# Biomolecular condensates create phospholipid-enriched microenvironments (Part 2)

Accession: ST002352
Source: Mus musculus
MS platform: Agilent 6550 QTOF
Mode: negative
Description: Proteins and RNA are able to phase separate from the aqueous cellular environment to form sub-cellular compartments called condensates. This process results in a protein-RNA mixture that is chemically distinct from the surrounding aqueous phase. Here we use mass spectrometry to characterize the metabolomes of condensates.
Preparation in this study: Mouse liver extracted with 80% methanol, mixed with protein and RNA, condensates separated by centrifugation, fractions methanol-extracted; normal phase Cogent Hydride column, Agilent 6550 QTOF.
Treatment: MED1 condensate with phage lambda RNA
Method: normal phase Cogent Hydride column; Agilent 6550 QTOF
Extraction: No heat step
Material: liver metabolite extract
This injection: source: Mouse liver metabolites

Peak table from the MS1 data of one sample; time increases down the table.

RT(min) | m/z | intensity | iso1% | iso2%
1.60 | 317.037 | 3.2e4 | - | -
1.60 | 457.220 | 2.9e4 | - | -
1.60 | 289.169 | 2.6e4 | - | -
1.60 | 452.277 | 2.3e4 | - | -
1.60 | 515.269 | 1.9e4 | - | -
1.60 | 411.180 | 1.6e4 | - | -
1.60 | 309.102 | 1.6e4 | - | -
1.60 | 112.896 | 1.2e4 | - | -
1.60 | 366.016 | 1.1e4 | - | -
1.60 | 573.303 | 1.0e4 | - | -
1.62 | 172.958 | 2.7e4 | - | -
1.62 | 381.181 | 2.0e4 | - | -
1.62 | 215.067 | 1.6e4 | - | -
1.62 | 393.999 | 1.5e4 | - | -
1.62 | 641.598 | 1.3e4 | - | -
1.62 | 469.222 | 1.3e4 | - | -
1.63 | 190.961 | 2.9e4 | - | -
1.63 | 211.932 | 1.9e4 | - | -
1.63 | 280.984 | 1.7e4 | - | -
1.63 | 381.006 | 1.6e4 | - | -
1.63 | 223.999 | 1.5e4 | - | -
1.63 | 212.931 | 1.5e4 | - | -
1.63 | 286.912 | 1.5e4 | - | -
1.63 | 222.950 | 1.4e4 | - | -
1.65 | 270.208 | 4.0e4 | - | -
1.65 | 245.103 | 2.9e4 | - | -
1.65 | 153.002 | 1.3e4 | - | -
1.67 | 258.921 | 2.8e4 | - | -
1.67 | 332.916 | 2.8e4 | - | -
1.67 | 218.942 | 2.8e4 | - | -
1.67 | 198.955 | 2.4e4 | - | -
1.67 | 629.333 | 2.3e4 | - | -
1.67 | 205.035 | 1.7e4 | - | -
1.67 | 336.899 | 1.6e4 | - | -
1.67 | 252.942 | 1.6e4 | - | -
1.67 | 70.946 | 1.4e4 | - | -
1.67 | 268.902 | 1.3e4 | - | -
1.67 | 89.970 | 1.3e4 | - | -
1.67 | 548.021 | 1.2e4 | - | -
1.68 | 140.978 | 3.0e4 | - | -
